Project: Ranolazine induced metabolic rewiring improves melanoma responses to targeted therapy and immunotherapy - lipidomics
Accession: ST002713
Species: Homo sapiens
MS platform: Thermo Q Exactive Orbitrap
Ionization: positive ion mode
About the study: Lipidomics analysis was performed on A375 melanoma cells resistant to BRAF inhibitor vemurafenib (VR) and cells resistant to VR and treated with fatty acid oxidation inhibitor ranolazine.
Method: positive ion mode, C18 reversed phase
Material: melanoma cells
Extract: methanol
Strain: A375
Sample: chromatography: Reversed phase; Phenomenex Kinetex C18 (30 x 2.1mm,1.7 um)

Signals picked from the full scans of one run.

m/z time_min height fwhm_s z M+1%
131.1627 3.57 1.3e5 105 - -
255.1594 3.57 1.2e5 122 - -
243.1231 3.57 1.1e5 25 - -
390.2124 3.57 1.1e5 95 - -
297.1701 3.57 1.0e5 104 - -
271.1543 3.57 1.0e5 93 - -
377.1967 3.57 9.6e4 17 - -
167.0341 3.57 9.2e4 32 - -
149.0963 3.57 9.1e4 90 - -
327.1807 3.57 8.8e4 19 - -
239.1645 3.57 8.5e4 19 - -
938.8154 3.59 2.9e5 5 - -
153.0912 3.59 2.3e5 112 - -
418.2594 3.59 2.2e5 104 - -
197.2015 3.59 2.1e5 105 - -
589.5192 3.59 1.9e5 5 - -
601.5191 3.59 1.9e5 8 - -
466.2597 3.59 1.5e5 83 - -
502.3378 3.59 1.3e5 14 - -
418.2443 3.59 1.2e5 35 - -
177.1277 3.59 1.2e5 101 - -
418.2800 3.59 1.2e5 15 - -
281.1751 3.59 1.1e5 92 - -
208.1183 3.59 1.0e5 80 - -
766.5820 3.59 1.0e5 8 - -
229.1438 3.59 1.0e5 98 - -
219.1383 3.59 1.0e5 86 - -
161.0963 3.59 1.0e5 90 - -
474.3434 3.59 9.9e4 14 - -
388.2696 3.59 9.5e4 44 - -
207.1383 3.59 8.6e4 19 - -
448.2908 3.59 8.5e4 18 - -
492.2810 3.59 8.0e4 77 - -
151.1484 3.59 7.9e4 39 - -
381.3517 3.61 2.1e5 9 - -
193.1226 3.61 1.8e5 107 - -
135.0807 3.61 1.4e5 82 - -
343.2954 3.61 1.1e5 17 - -
360.2385 3.61 1.0e5 20 - -
299.1494 3.61 1.0e5 92 - -
151.1120 3.61 9.8e4 95 - -
257.1386 3.61 9.8e4 97 - -
532.3489 3.61 9.8e4 11 - -
309.2064 3.61 9.2e4 90 - -
402.2489 3.61 9.0e4 44 - -
450.2707 3.61 8.9e4 78 - -
548.3798 3.61 8.5e4 8 - -
287.1493 3.61 8.3e4 87 - -
486.3432 3.61 8.0e4 22 - -
504.2810 3.61 7.4e4 18 - -
149.1326 3.64 3.3e5 13 - -
225.2093 3.64 3.2e5 13 - -
884.8081 3.64 3.2e5 4 - -
1305.2202 3.64 3.2e5 5 1 107
219.2109 3.64 3.1e5 10 - -
1317.2157 3.64 3.0e5 5 - -
247.2421 3.64 2.9e5 10 - -
313.2886 3.64 2.8e5 8 - -
211.1936 3.64 2.7e5 13 - -
141.1388 3.64 2.7e5 97 - -
137.0963 3.64 2.5e5 102 - -
201.1639 3.64 2.5e5 10 - -
159.1169 3.64 2.4e5 14 - -
535.5087 3.64 2.4e5 4 - -
217.1952 3.64 2.4e5 10 - -
133.1013 3.64 2.2e5 10 - -
1265.1859 3.64 2.2e5 6 1 120
706.6502 3.64 2.0e5 5 - -
261.2578 3.64 2.0e5 8 - -
673.5903 3.64 1.9e5 8 - -
205.1952 3.64 1.9e5 10 - -
195.1383 3.64 1.7e5 115 - -
325.2014 3.64 1.6e5 110 - -
460.2908 3.64 1.6e5 13 - -
145.1013 3.64 1.6e5 15 - -
299.2732 3.64 1.6e5 8 - -
285.2578 3.64 1.5e5 8 - -
446.3115 3.64 1.5e5 15 - -
187.1482 3.64 1.5e5 9 - -
245.2264 3.64 1.4e5 9 - -
474.3064 3.64 1.4e5 14 - -
165.0913 3.64 1.4e5 102 - -
253.1438 3.64 1.4e5 105 - -
173.1326 3.64 1.4e5 14 - -
285.1700 3.64 1.4e5 96 - -
504.3537 3.64 1.3e5 13 - -
239.1281 3.64 1.3e5 106 - -
444.2953 3.64 1.3e5 14 - -
520.3489 3.64 1.3e5 13 - -
462.3061 3.64 1.2e5 15 - -
458.3116 3.64 1.2e5 14 - -
404.2649 3.64 1.1e5 10 - -
199.0968 3.64 1.1e5 92 - -
432.2597 3.64 1.1e5 82 - -
504.3170 3.64 1.1e5 15 - -
460.3274 3.64 1.1e5 18 - -
193.1952 3.64 1.1e5 8 - -
374.2538 3.64 1.0e5 9 - -
546.3650 3.64 9.9e4 14 - -
404.2281 3.64 9.5e4 80 - -
